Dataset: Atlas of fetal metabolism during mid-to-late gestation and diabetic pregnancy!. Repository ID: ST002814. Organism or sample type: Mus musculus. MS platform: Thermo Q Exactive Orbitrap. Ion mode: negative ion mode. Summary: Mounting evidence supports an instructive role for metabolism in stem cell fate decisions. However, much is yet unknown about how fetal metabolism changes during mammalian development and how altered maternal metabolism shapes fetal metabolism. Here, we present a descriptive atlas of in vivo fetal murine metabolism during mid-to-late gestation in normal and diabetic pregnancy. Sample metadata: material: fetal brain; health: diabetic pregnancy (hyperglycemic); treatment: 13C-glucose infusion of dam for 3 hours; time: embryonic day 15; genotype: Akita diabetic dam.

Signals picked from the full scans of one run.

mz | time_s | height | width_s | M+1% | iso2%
154.934 | 1131 | 6.4e4 | 20 | - | -
620.709 | 1131 | 6.3e4 | 34 | - | -
150.958 | 1131 | 5.0e4 | 72 | - | -
696.620 | 1131 | 4.6e4 | 58 | - | -
196.924 | 1131 | 4.6e4 | 31 | - | -
139.943 | 1131 | 4.4e4 | 34 | - | -
179.928 | 1131 | 4.4e4 | 27 | - | -
138.957 | 1131 | 4.2e4 | 41 | - | -
141.953 | 1131 | 4.0e4 | 34 | - | -
224.882 | 1131 | 3.9e4 | 20 | - | -
440.768 | 1131 | 3.6e4 | 27 | - | -
628.664 | 1131 | 3.3e4 | 30 | - | -
622.707 | 1131 | 3.1e4 | 38 | - | -
303.825 | 1131 | 2.8e4 | 27 | - | -
118.970 | 1131 | 2.7e4 | 34 | - | -
540.724 | 1131 | 2.7e4 | 24 | - | -
163.935 | 1131 | 2.7e4 | 27 | - | -
95.974 | 1131 | 2.5e4 | 31 | - | -
240.894 | 1131 | 2.4e4 | 20 | - | -
365.965 | 1131 | 2.3e4 | 24 | - | -
357.793 | 1131 | 2.3e4 | 31 | - | -
166.049 | 1131 | 1.9e4 | 48 | - | -
500.705 | 1131 | 1.8e4 | 41 | - | -
115.974 | 1135 | 2.4e5 | 31 | - | -
536.727 | 1135 | 2.4e5 | 27 | - | -
177.930 | 1135 | 2.2e5 | 31 | - | -
474.727 | 1135 | 2.2e5 | 34 | - | -
458.753 | 1135 | 2.0e5 | 31 | - | -
376.769 | 1135 | 2.0e5 | 24 | - | -
242.894 | 1135 | 1.9e5 | 27 | - | -
141.972 | 1135 | 1.9e5 | 34 | - | -
496.709 | 1135 | 1.8e5 | 41 | - | -
240.856 | 1135 | 1.6e5 | 24 | - | -
520.753 | 1135 | 1.3e5 | 27 | - | -
430.737 | 1135 | 1.3e5 | 27 | - | -
134.968 | 1135 | 1.1e5 | 41 | - | -
72.975 | 1135 | 1.0e5 | 20 | - | -
538.725 | 1135 | 9.9e4 | 27 | - | -
98.947 | 1135 | 9.9e4 | 24 | - | -
301.826 | 1135 | 8.8e4 | 24 | - | -
498.771 | 1135 | 8.5e4 | 24 | - | -
156.938 | 1135 | 8.0e4 | 93 | - | -
498.707 | 1135 | 8.0e4 | 41 | - | -
432.735 | 1135 | 7.5e4 | 27 | - | -
460.752 | 1135 | 7.2e4 | 41 | - | -
159.964 | 1135 | 6.9e4 | 34 | - | -
100.963 | 1135 | 6.8e4 | 31 | - | -
202.900 | 1135 | 6.7e4 | 31 | - | -
392.782 | 1135 | 5.8e4 | 20 | - | -
598.727 | 1135 | 5.0e4 | 27 | - | -
97.963 | 1135 | 5.0e4 | 34 | - | -
182.909 | 1135 | 4.9e4 | 27 | - | -
376.808 | 1135 | 4.7e4 | 27 | - | -
296.822 | 1135 | 4.4e4 | 20 | - | -
119.000 | 1135 | 4.3e4 | 34 | - | -
522.751 | 1135 | 4.3e4 | 34 | - | -
238.884 | 1135 | 4.0e4 | 34 | - | -
114.979 | 1135 | 3.9e4 | 27 | - | -
660.663 | 1135 | 3.8e4 | 41 | - | -
219.881 | 1135 | 3.8e4 | 24 | - | -
401.782 | 1135 | 3.7e4 | 27 | - | -
140.944 | 1135 | 3.6e4 | 34 | - | -
712.594 | 1135 | 3.4e4 | 38 | - | -
578.684 | 1135 | 3.4e4 | 38 | - | -
586.672 | 1135 | 3.3e4 | 24 | - | -
340.828 | 1135 | 3.3e4 | 65 | - | -
302.856 | 1135 | 3.3e4 | 13 | - | -
363.826 | 1135 | 3.1e4 | 13 | - | -
138.990 | 1135 | 3.1e4 | 27 | - | -
516.718 | 1135 | 3.0e4 | 51 | - | -
280.849 | 1135 | 3.0e4 | 20 | - | -
577.686 | 1135 | 2.9e4 | 38 | - | -
818.556 | 1135 | 2.8e4 | 41 | - | -
222.019 | 1135 | 2.8e4 | 65 | - | -
74.972 | 1135 | 2.6e4 | 41 | - | -
667.650 | 1135 | 2.2e4 | 41 | - | -
836.530 | 1135 | 2.1e4 | 44 | - | -
772.530 | 1135 | 2.1e4 | 31 | - | -
736.574 | 1135 | 2.0e4 | 45 | - | -
220.927 | 1135 | 1.9e4 | 58 | - | -
180.950 | 1135 | 1.6e4 | 23 | - | -
640.681 | 1135 | 1.6e4 | 27 | - | -
116.954 | 1138 | 2.2e5 | 30 | - | -
256.868 | 1138 | 1.7e5 | 24 | - | -
360.860 | 1138 | 1.4e5 | 27 | - | -
232.904 | 1138 | 1.2e5 | 37 | - | -
512.682 | 1138 | 1.2e5 | 51 | - | -
160.927 | 1138 | 1.0e5 | 34 | - | -
72.961 | 1138 | 9.5e4 | 34 | - | -
174.922 | 1138 | 9.4e4 | 31 | - | -
636.683 | 1138 | 9.3e4 | 51 | - | -
116.974 | 1138 | 9.1e4 | 34 | - | -
159.005 | 1138 | 8.5e4 | 41 | - | -
160.942 | 1138 | 7.6e4 | 34 | - | -
198.894 | 1138 | 7.5e4 | 20 | - | -
674.638 | 1138 | 7.2e4 | 51 | - | -
116.949 | 1138 | 6.7e4 | 31 | - | -
416.762 | 1138 | 6.4e4 | 41 | - | -
638.681 | 1138 | 6.3e4 | 27 | - | -
514.680 | 1138 | 6.3e4 | 41 | - | -
340.811 | 1138 | 6.0e4 | 24 | - | -
179.909 | 1138 | 5.6e4 | 24 | - | -
154.907 | 1138 | 5.5e4 | 24 | - | -
198.896 | 1138 | 5.1e4 | 21 | - | -
130.973 | 1138 | 4.1e4 | 34 | - | -
276.894 | 1138 | 3.5e4 | 34 | - | -
362.858 | 1138 | 3.4e4 | 20 | - | -
244.892 | 1138 | 3.3e4 | 20 | - | -
714.592 | 1138 | 3.2e4 | 34 | - | -
154.965 | 1138 | 3.1e4 | 31 | - | -
517.716 | 1138 | 3.0e4 | 38 | - | -
734.576 | 1138 | 2.9e4 | 48 | - | -
160.975 | 1138 | 2.9e4 | 24 | - | -
508.730 | 1138 | 2.7e4 | 38 | - | -
240.862 | 1138 | 2.7e4 | 30 | - | -
796.576 | 1138 | 2.6e4 | 58 | - | -
118.942 | 1138 | 2.6e4 | 31 | - | -
872.487 | 1138 | 2.4e4 | 34 | - | -
567.695 | 1138 | 2.3e4 | 38 | - | -
236.884 | 1138 | 2.2e4 | 17 | - | -
552.674 | 1138 | 2.1e4 | 38 | - | -
396.794 | 1138 | 2.1e4 | 65 | - | -
636.651 | 1138 | 2.0e4 | 34 | - | -
154.900 | 1138 | 1.9e4 | 20 | - | -
116.924 | 1141 | 2.2e5 | 31 | - | -
116.945 | 1141 | 1.8e5 | 17 | - | -
116.991 | 1141 | 1.8e5 | 21 | - | -
194.948 | 1141 | 1.2e5 | 51 | - | -
160.971 | 1141 | 9.9e4 | 20 | - | -
574.683 | 1141 | 8.8e4 | 51 | 26 | 51
116.966 | 1141 | 7.6e4 | 27 | - | -
160.893 | 1141 | 7.2e4 | 24 | - | -
116.976 | 1141 | 6.4e4 | 21 | - | -
612.639 | 1141 | 5.7e4 | 51 | - | -
154.936 | 1141 | 5.7e4 | 34 | - | -
161.002 | 1141 | 5.2e4 | 41 | - | -
198.829 | 1141 | 4.9e4 | 30 | - | -
598.663 | 1141 | 4.6e4 | 38 | - | -
676.636 | 1141 | 4.2e4 | 55 | - | -
115.015 | 1141 | 4.0e4 | 37 | - | -
198.876 | 1141 | 3.8e4 | 31 | - | -
154.862 | 1141 | 3.7e4 | 27 | - | -
198.978 | 1141 | 3.7e4 | 27 | - | -
698.618 | 1141 | 3.6e4 | 27 | - | -
236.763 | 1141 | 3.5e4 | 31 | - | -
236.823 | 1141 | 3.5e4 | 30 | - | -
678.639 | 1141 | 3.4e4 | 27 | - | -
500.770 | 1141 | 3.4e4 | 20 | - | -
614.636 | 1141 | 3.4e4 | 38 | - | -
158.910 | 1141 | 3.2e4 | 27 | - | -
184.986 | 1141 | 3.2e4 | 117 | - | -
758.620 | 1141 | 2.7e4 | 41 | - | -
736.639 | 1141 | 2.7e4 | 48 | - | -
585.674 | 1141 | 2.7e4 | 30 | - | -
650.594 | 1141 | 2.5e4 | 48 | - | -
139.992 | 1141 | 2.4e4 | 37 | - | -
184.893 | 1141 | 2.3e4 | 185 | - | -
834.531 | 1141 | 2.2e4 | 58 | - | -
620.644 | 1141 | 2.2e4 | 41 | - | -
120.960 | 1141 | 2.2e4 | 31 | - | -
689.631 | 1141 | 1.8e4 | 27 | - | -
774.594 | 1141 | 1.8e4 | 48 | - | -
698.682 | 1141 | 1.8e4 | 20 | - | -
182.896 | 1145 | 7.3e4 | 82 | - | -
634.620 | 1145 | 4.6e4 | 48 | - | -
134.924 | 1145 | 3.0e4 | 41 | - | -
150.945 | 1145 | 2.6e4 | 41 | - | -
497.740 | 1145 | 2.5e4 | 55 | - | -
798.574 | 1145 | 2.0e4 | 34 | - | -
617.671 | 1145 | 1.9e4 | 45 | - | -
72.975 | 1148 | 7.9e4 | 31 | - | -
160.934 | 1148 | 2.6e4 | 34 | - | -
608.687 | 1148 | 2.0e4 | 24 | - | -
182.945 | 1152 | 3.1e4 | 34 | - | -
116.977 | 1152 | 2.8e4 | 27 | - | -
118.007 | 1152 | 1.6e4 | 215 | - | -
677.641 | 1152 | 1.6e4 | 28 | - | -
856.511 | 1152 | 1.6e4 | 25 | - | -
760.619 | 1152 | 1.5e4 | 21 | - | -
117.953 | 1152 | 1.4e4 | 48 | - | -
325.183 | 1152 | 1.4e4 | 139 | - | -
245.976 | 1155 | 1.4e4 | 235 | - | -
635.651 | 1155 | 1.4e4 | 24 | - | -
116.925 | 1159 | 6.5e4 | 35 | - | -
183.030 | 1159 | 6.3e4 | 42 | - | -
182.898 | 1159 | 4.8e4 | 34 | - | -
72.952 | 1159 | 1.9e4 | 27 | - | -
125.958 | 1159 | 1.9e4 | 45 | - | -
182.991 | 1162 | 8.6e4 | 69 | - | -
178.902 | 1162 | 1.4e4 | 156 | - | -
94.982 | 1162 | 1.3e4 | 17 | - | -
185.026 | 1166 | 2.2e4 | 52 | - | -
95.003 | 1166 | 1.4e4 | 48 | - | -
116.944 | 1169 | 1.1e5 | 24 | - | -
182.935 | 1169 | 9.3e4 | 118 | - | -
184.951 | 1169 | 2.5e4 | 34 | - | -
534.708 | 1173 | 1.4e4 | 20 | - | -
116.945 | 1176 | 5.7e4 | 31 | - | -
370.803 | 1179 | 1.7e4 | 42 | - | -
183.028 | 1183 | 7.0e4 | 35 | - | -
182.995 | 1183 | 3.0e4 | 52 | - | -
470.759 | 1183 | 1.6e4 | 38 | - | -
564.716 | 1183 | 1.5e4 | 42 | - | -
272.836 | 1183 | 1.2e4 | 27 | - | -
294.850 | 1186 | 2.1e4 | 38 | - | -
336.807 | 1186 | 2.0e4 | 42 | - | -
392.773 | 1186 | 1.8e4 | 31 | - | -
94.969 | 1186 | 1.8e4 | 125 | - | -
270.847 | 1186 | 1.5e4 | 35 | - | -
492.740 | 1186 | 1.3e4 | 17 | - | -
376.797 | 1190 | 2.4e4 | 45 | - | -
380.821 | 1190 | 2.1e4 | 28 | - | -
442.768 | 1190 | 1.5e4 | 24 | - | -
382.816 | 1193 | 4.0e4 | 24 | - | -
298.875 | 1193 | 3.0e4 | 38 | - | -
184.989 | 1193 | 2.3e4 | 87 | - | -
266.892 | 1193 | 1.9e4 | 38 | - | -
324.855 | 1193 | 1.3e4 | 35 | - | -
482.760 | 1193 | 1.3e4 | 21 | - | -
364.847 | 1193 | 1.2e4 | 24 | - | -
256.894 | 1193 | 1.2e4 | 31 | - | -
304.868 | 1197 | 5.7e4 | 28 | - | -
254.862 | 1197 | 5.1e4 | 86 | - | -
216.930 | 1197 | 5.0e4 | 35 | - | -
278.876 | 1197 | 3.7e4 | 24 | - | -
360.823 | 1197 | 3.4e4 | 31 | - | -
256.862 | 1197 | 1.5e4 | 18 | - | -
386.825 | 1197 | 1.3e4 | 24 | - | -
328.848 | 1197 | 1.3e4 | 24 | - | -
466.759 | 1197 | 1.3e4 | 31 | - | -
332.864 | 1197 | 1.2e4 | 42 | - | -
326.850 | 1200 | 7.2e4 | 28 | - | -
210.925 | 1200 | 5.6e4 | 38 | - | -
366.842 | 1200 | 2.9e4 | 24 | - | -
222.909 | 1200 | 2.6e4 | 28 | - | -
320.832 | 1200 | 2.5e4 | 28 | - | -
448.788 | 1200 | 2.3e4 | 21 | - | -
426.794 | 1200 | 1.5e4 | 31 | - | -
174.917 | 1200 | 1.4e4 | 53 | - | -
338.843 | 1200 | 1.4e4 | 28 | - | -
352.839 | 1200 | 1.2e4 | 42 | - | -
238.888 | 1204 | 5.4e4 | 56 | - | -
270.892 | 1204 | 5.2e4 | 38 | - | -
282.902 | 1204 | 2.5e4 | 35 | - | -
432.813 | 1204 | 1.7e4 | 21 | - | -
310.884 | 1204 | 1.5e4 | 56 | - | -
178.933 | 1204 | 1.4e4 | 28 | - | -
192.914 | 1204 | 1.2e4 | 32 | - | -
244.905 | 1207 | 1.1e5 | 49 | - | -
288.894 | 1207 | 3.0e4 | 177 | - | -
330.858 | 1207 | 2.5e4 | 42 | - | -
344.850 | 1207 | 2.4e4 | 77 | - | -
250.917 | 1207 | 2.0e4 | 52 | - | -
206.910 | 1207 | 1.9e4 | 38 | - | -
327.983 | 1207 | 1.6e4 | 49 | - | -
410.821 | 1207 | 1.4e4 | 35 | - | -
240.921 | 1207 | 1.3e4 | 39 | - | -
292.874 | 1207 | 1.2e4 | 42 | - | -
182.954 | 1211 | 7.6e4 | 205 | - | -
310.876 | 1211 | 4.6e4 | 63 | - | -
370.851 | 1211 | 2.6e4 | 53 | - | -
304.859 | 1211 | 2.0e4 | 45 | - | -
392.833 | 1211 | 2.0e4 | 42 | - | -
322.869 | 1211 | 1.5e4 | 46 | - | -
350.868 | 1214 | 1.9e4 | 59 | - | -
182.938 | 1218 | 5.9e4 | 25 | - | -
133.017 | 1221 | 1.6e4 | 187 | - | -
78.957 | 1221 | 1.6e4 | 255 | - | -
300.915 | 1225 | 1.3e4 | 153 | - | -
171.959 | 1228 | 1.5e4 | 115 | - | -
120.971 | 1232 | 1.9e5 | 474 | - | -
140.976 | 1232 | 8.5e4 | 186 | - | -
182.956 | 1232 | 7.5e4 | 104 | - | -
156.950 | 1235 | 1.6e4 | 73 | - | -
266.928 | 1239 | 2.2e4 | 160 | - | -
288.885 | 1239 | 1.3e4 | 156 | - | -
316.891 | 1242 | 1.2e4 | 174 | - | -
183.030 | 1246 | 4.5e4 | 24 | - | -
182.996 | 1246 | 2.3e4 | 24 | - | -
182.979 | 1246 | 2.3e4 | 56 | - | -
160.963 | 1246 | 2.2e4 | 163 | - | -
376.859 | 1249 | 3.3e4 | 169 | - | -
96.958 | 1249 | 1.3e4 | 198 | - | -
165.942 | 1249 | 1.3e4 | 163 | - | -
254.918 | 1253 | 1.5e5 | 173 | - | -
200.956 | 1253 | 5.6e4 | 160 | - | -
234.944 | 1253 | 3.3e4 | 160 | - | -
118.950 | 1253 | 1.4e4 | 166 | - | -
354.877 | 1259 | 5.5e4 | 173 | - | -
336.866 | 1259 | 2.8e4 | 196 | - | -
182.945 | 1259 | 2.0e4 | 38 | - | -
158.942 | 1259 | 1.8e4 | 169 | - | -
134.984 | 1263 | 6.2e4 | 167 | - | -
224.914 | 1263 | 1.4e4 | 172 | - | -
154.971 | 1266 | 3.7e4 | 160 | - | -
256.915 | 1266 | 1.2e4 | 162 | - | -
182.945 | 1270 | 2.2e4 | 17 | - | -
176.940 | 1274 | 2.5e4 | 156 | - | -
312.900 | 1274 | 1.8e4 | 159 | - | -
182.988 | 1277 | 6.9e4 | 28 | - | -
276.900 | 1277 | 2.0e4 | 169 | - | -
254.930 | 1277 | 2.0e4 | 153 | - | -
255.917 | 1277 | 1.9e4 | 163 | - | -
182.937 | 1280 | 7.3e4 | 59 | - | -
178.974 | 1280 | 2.7e4 | 163 | - | -
194.963 | 1287 | 1.7e4 | 153 | - | -
294.910 | 1294 | 4.0e4 | 163 | - | -
183.030 | 1294 | 3.9e4 | 21 | - | -
296.881 | 1294 | 1.7e4 | 208 | - | -
300.903 | 1294 | 1.2e4 | 166 | - | -
172.969 | 1298 | 2.5e5 | 183 | - | -
194.951 | 1298 | 1.2e5 | 163 | - | -
252.943 | 1298 | 2.5e4 | 162 | - | -
232.948 | 1298 | 2.1e4 | 153 | - | -
173.969 | 1298 | 1.6e4 | 160 | - | -
292.915 | 1305 | 2.0e4 | 125 | - | -
152.982 | 1308 | 2.5e4 | 160 | - | -
192.974 | 1308 | 1.7e4 | 153 | - | -
312.909 | 1308 | 1.5e4 | 146 | - | -
276.925 | 1312 | 1.5e4 | 153 | - | -
288.069 | 1312 | 1.5e4 | 173 | - | -
328.886 | 1312 | 1.5e4 | 156 | - | -
76.990 | 1312 | 1.4e4 | 177 | - | -
212.949 | 1315 | 2.0e4 | 153 | - | -
166.060 | 1315 | 1.6e4 | 91 | - | -
108.019 | 1315 | 1.4e4 | 104 | - | -
82.028 | 1315 | 1.3e4 | 114 | - | -
123.018 | 1315 | 1.3e4 | 121 | - | -
250.946 | 1319 | 2.4e5 | 180 | - | -
251.946 | 1319 | 2.5e4 | 180 | - | -
234.931 | 1319 | 1.8e4 | 168 | - | -
140.045 | 1319 | 1.3e4 | 104 | - | -
154.958 | 1322 | 5.7e4 | 180 | - | -
152.045 | 1322 | 1.4e4 | 111 | - | -
388.852 | 1325 | 1.5e4 | 174 | - | -
268.919 | 1325 | 1.3e4 | 149 | - | -
232.936 | 1329 | 1.2e4 | 180 | - | -
372.875 | 1332 | 1.7e4 | 166 | - | -
134.959 | 1336 | 5.3e4 | 191 | - | -
94.969 | 1336 | 1.6e4 | 62 | - | -
198.948 | 1339 | 1.7e4 | 167 | - | -
272.916 | 1339 | 1.3e4 | 122 | - | -
148.960 | 1343 | 2.7e4 | 153 | - | -
447.994 | 1343 | 1.3e4 | 166 | - | -
176.934 | 1346 | 4.9e4 | 162 | - | -
168.960 | 1346 | 4.0e4 | 156 | - | -
182.983 | 1350 | 1.2e4 | 55 | - | -
256.890 | 1353 | 2.2e4 | 135 | - | -
190.917 | 1353 | 1.7e4 | 142 | - | -
90.970 | 1357 | 2.3e5 | 201 | - | -
156.941 | 1357 | 1.9e5 | 163 | - | -
140.964 | 1357 | 1.1e5 | 163 | 15 | 16
74.992 | 1357 | 7.0e4 | 187 | - | -
114.950 | 1357 | 4.4e4 | 190 | - | -
182.943 | 1357 | 2.2e4 | 67 | - | -
188.953 | 1357 | 1.9e4 | 142 | - | -
172.975 | 1357 | 1.4e4 | 145 | - | -
184.966 | 1360 | 1.2e5 | 196 | - | -
222.914 | 1360 | 1.1e5 | 159 | - | -
106.039 | 1360 | 9.6e4 | 99 | - | -
180.957 | 1360 | 9.1e4 | 163 | - | -
109.039 | 1360 | 7.2e4 | 96 | - | -
246.929 | 1360 | 5.9e4 | 159 | - | -
83.023 | 1360 | 5.5e4 | 83 | - | -
136.050 | 1360 | 4.5e4 | 86 | - | -
262.906 | 1360 | 3.3e4 | 149 | - | -
125.034 | 1360 | 3.2e4 | 135 | - | -
268.070 | 1360 | 2.8e4 | 145 | - | -
122.034 | 1360 | 2.6e4 | 107 | - | -
148.050 | 1360 | 2.5e4 | 96 | - | -
328.877 | 1360 | 2.5e4 | 170 | - | -
113.034 | 1360 | 2.5e4 | 117 | - | -
158.974 | 1360 | 2.3e4 | 163 | - | -
134.034 | 1360 | 2.3e4 | 96 | - | -
114.018 | 1360 | 2.1e4 | 131 | - | -
306.896 | 1360 | 2.1e4 | 156 | - | -
97.039 | 1360 | 2.1e4 | 96 | - | -
166.060 | 1360 | 1.9e4 | 58 | - | -
305.993 | 1360 | 1.9e4 | 127 | - | -
214.932 | 1360 | 1.9e4 | 145 | - | -
132.983 | 1360 | 1.9e4 | 145 | - | -
110.034 | 1360 | 1.8e4 | 117 | - | -
107.023 | 1360 | 1.8e4 | 86 | - | -
132.055 | 1360 | 1.8e4 | 138 | - | -
163.061 | 1360 | 1.7e4 | 141 | - | -
95.023 | 1360 | 1.6e4 | 99 | - | -
91.028 | 1360 | 1.5e4 | 62 | - | -
164.045 | 1360 | 1.5e4 | 58 | - | -
99.018 | 1360 | 1.5e4 | 138 | - | -
290.016 | 1360 | 1.5e4 | 149 | - | -
175.061 | 1360 | 1.4e4 | 96 | - | -
124.050 | 1360 | 1.4e4 | 124 | - | -
238.947 | 1360 | 1.4e4 | 149 | - | -
206.936 | 1360 | 1.2e4 | 156 | - | -
75.993 | 1360 | 1.2e4 | 167 | - | -
122.966 | 1363 | 2.2e5 | 186 | - | -
188.938 | 1363 | 1.7e5 | 180 | - | -
228.931 | 1363 | 1.1e5 | 176 | - | -
166.956 | 1363 | 6.6e4 | 186 | - | -
206.948 | 1363 | 6.5e4 | 183 | - | -
